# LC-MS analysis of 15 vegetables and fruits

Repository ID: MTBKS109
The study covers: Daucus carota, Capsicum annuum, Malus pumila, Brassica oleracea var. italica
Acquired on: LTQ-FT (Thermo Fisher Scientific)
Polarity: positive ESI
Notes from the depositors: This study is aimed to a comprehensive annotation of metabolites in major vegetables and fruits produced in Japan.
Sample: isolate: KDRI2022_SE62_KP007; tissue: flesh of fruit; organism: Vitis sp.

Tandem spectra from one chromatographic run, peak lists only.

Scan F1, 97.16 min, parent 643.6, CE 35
Mass: 208.9; 241.4; 335.3; 336.5; 363.3; 389.5; 443.4; 451.5; 462.5; 495.5; 513.4; 527.4; 555.4; 585.5; 586.6; 625.2; 626.3; 643.8
Abundance: 0.056; 0.071; 1.000; 0.121; 0.064; 0.075; 0.054; 0.057; 0.083; 0.083; 0.071; 0.072; 0.098; 0.170; 0.056; 0.432; 0.308; 0.448

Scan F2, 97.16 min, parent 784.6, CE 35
Mass: 337.3; 413.4; 417.4; 458.4; 538.9; 594.6; 595.8; 648.1; 688.2; 699.6; 725.5; 739.0; 752.2; 756.2; 757.4; 766.0; 767.0; 767.7
Abundance: 0.322; 0.442; 0.341; 0.302; 0.503; 0.480; 0.347; 0.513; 0.349; 0.374; 0.485; 0.361; 0.768; 0.310; 0.346; 0.319; 1.000; 0.454

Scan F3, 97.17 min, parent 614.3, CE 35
Mass: 283.3; 306.1; 307.4; 323.3; 349.6; 520.8; 526.3; 540.6; 551.1; 552.0; 564.1; 565.1; 567.7; 572.4; 579.3; 595.7; 596.4; 597.3
Abundance: 0.078; 0.134; 0.254; 0.079; 0.106; 0.112; 0.078; 0.090; 0.166; 0.079; 0.112; 0.145; 0.161; 0.296; 0.097; 0.259; 0.417; 1.000

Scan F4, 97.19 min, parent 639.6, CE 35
Mass: 187.1; 189.1; 204.8; 219.1; 249.2; 371.3; 387.2; 389.2; 406.9; 429.8; 431.0; 593.7; 603.5; 604.2; 611.6; 620.8; 621.5; 622.4
Abundance: 0.118; 0.045; 0.069; 0.060; 0.096; 0.254; 0.441; 1.000; 0.457; 0.085; 0.117; 0.087; 0.061; 0.043; 0.271; 0.105; 0.895; 0.045

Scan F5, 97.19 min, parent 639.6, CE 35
Mass: 219.2; 282.3; 333.5; 351.3; 369.4; 371.1; 387.1; 388.4; 389.3; 390.3; 406.9; 407.9; 555.4; 573.5; 611.4; 612.6; 621.4; 622.6
Abundance: 0.234; 0.150; 0.468; 0.138; 0.264; 0.350; 0.279; 0.330; 1.000; 0.473; 0.887; 0.344; 0.151; 0.167; 0.189; 0.387; 0.452; 0.791

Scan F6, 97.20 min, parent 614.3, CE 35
Mass: 297.2; 305.4; 306.9; 307.6; 349.0; 365.3; 389.3; 451.5; 528.4; 539.5; 551.3; 567.5; 568.6; 572.3; 579.5; 595.7; 596.5; 597.4
Abundance: 0.086; 0.100; 0.390; 0.226; 0.081; 0.128; 0.095; 0.119; 0.073; 0.114; 0.107; 0.185; 0.112; 0.164; 0.066; 0.361; 0.187; 1.000

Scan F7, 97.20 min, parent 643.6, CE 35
Mass: 265.2; 292.6; 309.1; 335.5; 336.3; 371.2; 386.3; 423.1; 435.1; 441.3; 459.3; 499.0; 587.2; 595.3; 603.2; 609.3; 626.4; 627.3
Abundance: 0.131; 0.042; 0.070; 0.116; 0.093; 0.047; 0.043; 0.058; 0.048; 0.058; 1.000; 0.043; 0.066; 0.064; 0.056; 0.075; 0.342; 0.165

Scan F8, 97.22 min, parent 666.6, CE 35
Mass: 227.2; 311.3; 377.6; 435.4; 465.6; 477.5; 532.4; 544.9; 599.7; 609.5; 617.3; 619.7; 620.6; 624.5; 646.4; 648.1; 648.8; 650.1
Abundance: 0.441; 0.498; 0.264; 0.450; 0.263; 0.500; 0.394; 0.362; 0.264; 0.845; 0.727; 0.453; 0.447; 0.704; 0.269; 0.394; 1.000; 0.467

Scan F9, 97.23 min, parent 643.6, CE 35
Mass: 221.5; 309.0; 335.3; 336.4; 337.4; 353.2; 371.3; 415.2; 459.3; 473.4; 510.5; 595.5; 603.3; 606.9; 608.6; 626.2; 627.3; 643.9
Abundance: 0.062; 0.060; 0.133; 0.118; 0.059; 0.066; 0.067; 0.082; 1.000; 0.051; 0.055; 0.053; 0.052; 0.065; 0.058; 0.112; 0.275; 0.102

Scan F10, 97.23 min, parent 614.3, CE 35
Mass: 221.1; 307.1; 326.1; 333.5; 353.1; 415.4; 455.0; 491.3; 509.6; 539.7; 567.6; 572.4; 573.5; 576.8; 577.5; 595.3; 596.2; 597.2
Abundance: 0.124; 0.152; 0.079; 0.180; 0.092; 0.319; 0.072; 0.080; 0.077; 0.070; 0.381; 0.102; 0.070; 0.081; 0.093; 0.133; 0.298; 1.000

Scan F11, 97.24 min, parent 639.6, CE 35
Mass: 189.2; 205.0; 305.2; 333.2; 369.4; 371.2; 387.4; 388.6; 389.4; 390.3; 406.9; 408.0; 594.0; 594.7; 612.1; 621.6; 622.5; 623.4
Abundance: 0.162; 0.223; 0.178; 0.256; 0.231; 0.265; 0.369; 0.166; 1.000; 0.702; 0.694; 0.218; 0.235; 0.164; 0.313; 0.725; 0.928; 0.479

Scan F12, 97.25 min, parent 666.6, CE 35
Mass: 299.4; 310.7; 323.4; 337.3; 365.4; 379.5; 389.1; 439.4; 467.3; 484.5; 549.4; 564.1; 597.4; 602.4; 607.3; 635.5; 640.6; 649.5
Abundance: 0.134; 0.142; 0.123; 0.175; 0.113; 0.116; 0.200; 0.180; 0.129; 0.136; 0.108; 0.124; 0.131; 0.142; 0.184; 0.131; 0.112; 1.000
